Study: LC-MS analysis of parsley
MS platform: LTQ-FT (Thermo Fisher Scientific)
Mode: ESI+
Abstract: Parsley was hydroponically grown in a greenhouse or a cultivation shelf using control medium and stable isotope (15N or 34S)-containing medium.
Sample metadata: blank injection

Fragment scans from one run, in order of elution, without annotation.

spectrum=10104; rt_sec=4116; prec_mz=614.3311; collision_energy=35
Mass;relative abundance
211.0952;6
269.2838;8
282.0087;20
287.1882;6
311.3293;6
338.3148;6
387.8912;19
395.4377;10
399.3012;26
409.0669;7
411.2087;8
425.2772;7
475.3799;8
481.0511;9
481.7073;13
497.5049;12
510.2257;11
544.4542;7
551.4664;6
556.4726;30
560.0356;11
566.5325;6
567.5627;8
568.7359;19
570.5914;9
576.1066;21
577.9825;10
589.0023;13
590.0563;6
590.8753;16
594.8007;13
595.8477;100
596.8008;41
597.4299;10
599.6390;21
603.9344;10

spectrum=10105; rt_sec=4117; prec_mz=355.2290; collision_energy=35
Mass;relative abundance
267.1045;3
313.9062;33
319.2715;6
326.3754;40
327.3803;13
331.3253;9
331.9445;3
337.3659;100

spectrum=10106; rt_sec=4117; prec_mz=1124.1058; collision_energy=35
Mass;relative abundance
766.2855;57
780.3607;100
991.2559;90
1013.6989;35
1080.4512;94
1104.4938;31

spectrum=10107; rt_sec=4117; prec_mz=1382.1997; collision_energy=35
Mass;relative abundance
1341.0070;100
1367.4814;92

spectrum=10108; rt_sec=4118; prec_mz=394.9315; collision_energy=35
Mass;relative abundance
281.2622;2
335.2177;4
336.2383;3
348.0888;3
349.2167;2
352.9776;4
353.7913;5
359.3557;3
377.4149;100

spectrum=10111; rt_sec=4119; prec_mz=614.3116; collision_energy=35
Mass;relative abundance
213.9037;9
264.8809;7
283.7521;9
325.1571;16
335.3951;11
360.1470;16
381.3615;31
409.0402;55
441.5025;10
469.5344;15
483.2514;12
488.7755;12
492.3056;8
493.3712;9
514.2652;11
525.6011;8
536.0020;9
537.4944;13
540.3471;18
550.8284;10
558.6098;44
566.7296;26
567.5936;15
568.3346;35
569.7292;22
570.4766;61
572.7454;88
575.9676;19
577.6381;8
578.3270;26
581.7017;24
586.8290;15
595.5643;83
596.8625;100
597.5406;50
599.3947;14

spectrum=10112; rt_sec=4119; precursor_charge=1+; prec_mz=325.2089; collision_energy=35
Mass;relative abundance
109.0839;2
122.9810;3
171.1518;2
212.1519;3
213.0891;2
247.2426;5
268.1801;91
269.1724;100
284.0502;2
289.1301;3
307.1635;26

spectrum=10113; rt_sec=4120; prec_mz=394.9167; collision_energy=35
Mass;relative abundance
283.1552;2
310.9215;3
334.2514;2
335.1832;2
337.0417;2
338.8756;5
348.2335;4
349.2671;3
351.3855;2
377.4216;100

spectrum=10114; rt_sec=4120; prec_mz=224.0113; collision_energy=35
Mass;relative abundance
148.9908;2
152.1147;4
153.1184;8
163.1887;3
165.1404;3
182.9538;100
195.2127;3
200.7664;10
205.0889;9
206.1736;8
207.0607;31
208.0573;22
209.0340;3
215.0405;2

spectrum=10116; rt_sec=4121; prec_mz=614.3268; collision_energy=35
Mass;relative abundance
254.9717;20
265.2690;20
294.3293;19
335.7970;14
367.1802;14
381.1284;28
432.9036;14
441.7217;18
461.2673;14
468.4766;26
476.9436;22
487.3611;28
498.3591;11
504.1641;14
506.5027;23
518.7405;31
526.2817;14
533.3023;59
540.1227;13
541.4292;34
551.3553;30
555.2720;22
556.2714;20
558.5690;31
567.0977;32
572.2449;22
572.9211;20
576.0295;17
577.7482;29
579.4182;13
587.0911;12
595.0732;55
596.0172;100
596.6210;39
597.5159;51
598.4310;18

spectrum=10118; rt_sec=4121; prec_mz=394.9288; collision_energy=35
Mass;relative abundance
297.2280;3
337.2457;6
348.1505;2
349.2985;3
351.2234;5
354.2792;2
376.3434;19
377.3031;100
385.3069;2

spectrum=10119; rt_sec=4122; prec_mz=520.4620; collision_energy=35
Mass;relative abundance
220.7618;6
255.0359;4
280.9792;5
301.0585;14
309.1879;25
312.8705;8
344.3146;6
387.3920;5
394.0762;44
396.8204;9
415.0845;10
421.1418;3
425.1255;12
433.4073;11
444.4186;4
449.7693;13
457.1808;3
463.4269;7
465.9797;18
473.9598;13
474.9246;12
476.1425;6
477.6707;8
479.2951;58
481.5493;9
484.4991;24
485.3270;11
493.2739;17
496.7623;22
499.9559;9
502.0964;100
503.2761;86
504.6117;3
512.0981;9
514.5714;7
515.7892;8

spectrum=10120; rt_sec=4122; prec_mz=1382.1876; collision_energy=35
Mass;relative abundance
1160.2256;76
1304.7139;23
1310.9146;59
1349.0931;100
1364.4833;70
1380.0236;37

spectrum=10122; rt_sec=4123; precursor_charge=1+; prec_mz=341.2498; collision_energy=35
Mass;relative abundance
247.2102;2
307.2336;4
315.3288;2
324.3683;13
325.2898;100

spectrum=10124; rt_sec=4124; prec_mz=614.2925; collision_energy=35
Mass;relative abundance
237.2590;5
247.0491;7
270.8938;6
283.3490;5
311.1118;8
313.1650;9
335.4133;19
349.3011;19
371.2706;6
375.1512;6
427.3369;15
455.3912;9
467.2232;7
472.5656;17
473.6679;7
497.5023;7
498.5364;6
507.0462;5
526.3136;5
540.3674;10
547.8670;15
556.2147;7
567.5670;13
571.3671;8
571.9770;5
573.0142;12
576.2728;7
580.8564;10
583.7469;10
585.8121;22
589.5732;6
590.3828;10
596.1010;100
597.2074;25
598.5223;18
605.2700;16

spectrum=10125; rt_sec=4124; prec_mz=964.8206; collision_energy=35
Mass;relative abundance
612.4272;87
640.1880;54
641.7927;78
814.2045;29
848.9255;45
859.3272;23
882.2064;97
888.3955;89
916.5394;12
923.1058;56
928.4725;28
929.1800;76
932.5513;65
946.4756;35
956.8305;100

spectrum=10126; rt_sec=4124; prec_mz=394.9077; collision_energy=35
Mass;relative abundance
337.2151;3
348.2959;6
349.3154;6
376.3208;27
377.3235;100

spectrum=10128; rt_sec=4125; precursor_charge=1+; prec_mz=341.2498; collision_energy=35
Mass;relative abundance
325.3380;100

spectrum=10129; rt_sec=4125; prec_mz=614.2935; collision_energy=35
Mass;relative abundance
205.1137;6
221.0446;7
238.1527;22
314.2672;5
335.7606;17
347.2473;14
371.0955;7
382.2202;10
402.4901;7
407.6700;13
441.3510;18
447.4100;12
465.7382;5
508.2389;9
509.1872;5
509.8581;10
525.7544;8
544.6196;7
548.4718;21
554.4000;12
556.2752;11
563.3809;9
567.5295;24
568.5012;15
571.1202;8
572.8630;9
578.2891;11
579.6505;8
582.7617;5
586.8849;5
591.1525;8
595.7159;100
596.5977;11
597.2884;21
605.3747;10
608.2564;9

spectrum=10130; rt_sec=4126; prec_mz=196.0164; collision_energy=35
Mass;relative abundance
94.0288;2
95.9815;2
110.0849;4
111.0253;4
124.0076;3
134.9583;4
137.0993;6
138.0710;100
139.0336;21
150.9905;5
151.8780;5
154.8865;99
162.9244;2
168.1239;3
172.9211;4
177.1221;14
178.1453;10

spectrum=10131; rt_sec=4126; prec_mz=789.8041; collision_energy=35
Mass;relative abundance
391.4026;4
404.3441;46
424.9834;13
446.4070;5
447.9970;9
448.7924;12
573.6682;7
575.3321;18
587.5412;16
683.1069;18
692.5975;14
697.3845;12
699.4365;17
706.7516;3
710.9917;13
731.2331;16
733.0259;6
743.9434;17
749.9076;10
753.3193;7
753.9556;40
763.6015;34
768.2899;12
769.8376;7
771.4614;100
772.1646;18

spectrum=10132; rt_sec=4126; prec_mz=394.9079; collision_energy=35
Mass;relative abundance
300.2799;3
337.2476;3
341.2039;3
349.3308;4
358.3149;3
376.2640;19
377.3351;100

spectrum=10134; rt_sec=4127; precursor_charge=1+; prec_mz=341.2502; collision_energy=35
Mass;relative abundance
247.2438;2
307.3543;4
325.2875;100

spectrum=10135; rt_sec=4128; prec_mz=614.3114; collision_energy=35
Mass;relative abundance
184.1024;16
237.0936;8
271.1462;16
314.1218;9
365.2449;9
370.3854;5
379.2041;19
399.4088;5
403.9590;11
412.0287;10
424.3467;25
425.1784;5
453.3877;8
461.4697;9
479.3535;17
507.6789;11
513.6038;13
523.0826;10
529.9713;19
539.3936;10
542.1237;9
545.0487;11
553.3322;11
567.7133;37
568.4559;17
573.0616;12
576.6365;16
578.2789;47
581.6772;20
583.6078;5
586.8325;6
593.3109;12
595.4999;100
596.5670;65
597.4736;18
605.3156;10

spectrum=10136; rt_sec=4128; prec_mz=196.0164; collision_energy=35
Mass;relative abundance
89.0127;4
110.0104;3
124.0524;2
133.1470;2
135.0815;4
137.0577;6
138.0471;100
139.0613;11
149.1649;3
151.1755;3
151.9819;7
154.8971;86
172.9289;9
173.8365;3
177.1191;19
178.0277;14
180.1274;4
184.2269;29
186.9828;3

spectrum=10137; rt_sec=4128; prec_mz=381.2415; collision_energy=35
Mass;relative abundance
209.0838;4
221.2108;2
263.2260;5
267.0104;4
304.2679;2
321.3791;8
322.7298;4
335.4144;3
336.6721;2
340.0193;9
345.0944;2
362.6949;19
363.3213;100
364.4178;2
372.6815;2

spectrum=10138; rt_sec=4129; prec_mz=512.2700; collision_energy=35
Mass;relative abundance
193.2259;3
205.1519;5
223.1143;14
224.8842;3
259.1693;14
264.8436;3
287.3194;7
343.1121;2
358.2126;10
367.2324;4
370.8816;5
382.3302;3
383.2923;9
389.2437;23
390.3854;15
394.0519;12
398.1448;10
416.9439;5
418.9001;10
429.9439;13
445.4250;8
448.2305;10
449.1744;6
453.5290;10
454.1792;9
465.9727;4
470.4023;19
476.9136;24
484.8836;6
488.9562;3
493.7358;100
494.8914;41
498.4003;17

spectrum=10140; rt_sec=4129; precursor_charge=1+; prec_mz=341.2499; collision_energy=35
Mass;relative abundance
121.0752;4
135.0544;3
147.0671;2
149.1112;2
305.1972;2
323.2863;100

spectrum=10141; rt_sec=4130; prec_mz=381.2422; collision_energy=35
Mass;relative abundance
223.0342;2
258.1953;2
267.1536;3
281.2165;2
293.1657;3
321.3154;6
323.3426;2
340.0201;6
345.2424;2
353.1084;2
360.8268;5
363.2365;100
364.1467;4

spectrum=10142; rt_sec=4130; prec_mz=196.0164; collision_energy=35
Mass;relative abundance
78.9921;3
81.0971;3
88.9374;4
95.0329;3
108.8684;3
110.0735;3
133.0748;4
135.0576;3
137.9563;96
139.0150;16
149.0817;4
150.1825;3
152.0042;7
153.0457;7
154.8902;100
161.1473;5
172.8128;6
177.1154;17
178.1472;17

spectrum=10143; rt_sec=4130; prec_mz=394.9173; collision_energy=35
Mass;relative abundance
223.1513;3
337.3926;2
348.3994;2
353.6506;4
372.3914;3
377.4019;100
385.4496;3

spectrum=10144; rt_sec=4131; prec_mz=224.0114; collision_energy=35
Mass;relative abundance
152.2008;2
153.1389;3
165.1123;5
180.1433;3
181.0598;4
182.9525;100
187.1017;3
196.1123;2
200.9478;8
205.1212;4
206.0300;6
207.0566;21
208.1387;17
209.1362;3

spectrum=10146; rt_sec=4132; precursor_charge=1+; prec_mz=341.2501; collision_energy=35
Mass;relative abundance
120.9685;3
135.0421;4
147.0618;2
247.2368;7
323.3097;100

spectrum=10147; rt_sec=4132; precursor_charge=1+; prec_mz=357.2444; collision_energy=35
Mass;relative abundance
164.9869;3
202.2060;3
275.0901;3
296.2492;4
297.2339;2
313.3293;3
315.2299;4
316.3623;2
323.2597;15
336.0996;2
341.3369;100

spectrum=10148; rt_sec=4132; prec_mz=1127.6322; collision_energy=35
Mass;relative abundance
909.3766;32
1053.8076;69
1081.6538;22
1083.6450;48
1091.9967;59
1109.9810;100

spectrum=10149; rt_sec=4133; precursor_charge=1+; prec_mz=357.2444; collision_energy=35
Mass;relative abundance
213.1540;2
245.2419;3
263.1599;5
269.2239;3
311.0474;3
315.2495;5
315.9924;6
321.2302;9
329.3143;2
338.3421;34
339.2602;100
340.2793;4

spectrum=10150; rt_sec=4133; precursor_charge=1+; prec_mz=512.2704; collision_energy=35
Mass;relative abundance
178.0415;11
182.9359;3
224.2034;7
268.2712;7
286.8536;15
311.2863;3
333.3389;18
339.2650;10
344.1995;7
345.0953;8
359.4437;11
365.2906;10
412.4120;34
413.4324;28
416.8378;13
427.4996;5
431.0557;10
437.2581;10
441.3342;21
449.0644;32
450.2214;12
452.3467;7
456.8798;6
458.0182;10
465.5214;18
466.3371;10
467.2637;21
470.2988;18
470.9161;7
475.0049;24
476.4819;15
484.0031;6
493.6632;100
494.6931;76
495.6048;15
502.7197;20

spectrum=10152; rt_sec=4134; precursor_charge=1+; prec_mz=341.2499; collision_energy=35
Mass;relative abundance
120.9688;4
135.0919;4
149.1655;3
161.1216;3
217.0989;2
305.3397;3
323.3268;100

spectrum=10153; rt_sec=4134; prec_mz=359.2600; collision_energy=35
Mass;relative abundance
107.0247;3
146.9148;2
247.2318;3
251.2891;11
265.0569;4
276.0444;3
296.3310;3
297.1868;2
312.6866;4
313.3837;3
315.1685;2
317.7571;2
318.3784;3
323.3219;10
341.3339;100
349.9329;2

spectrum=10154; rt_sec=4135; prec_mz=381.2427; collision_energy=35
Mass;relative abundance
253.0518;3
279.2167;2
293.1801;5
303.3343;2
307.2549;5
311.3824;2
323.2554;5
325.0521;2
335.2947;4
337.1487;5
339.3157;4
340.0747;4
345.3574;4
357.7044;2
363.2144;100
364.3924;3
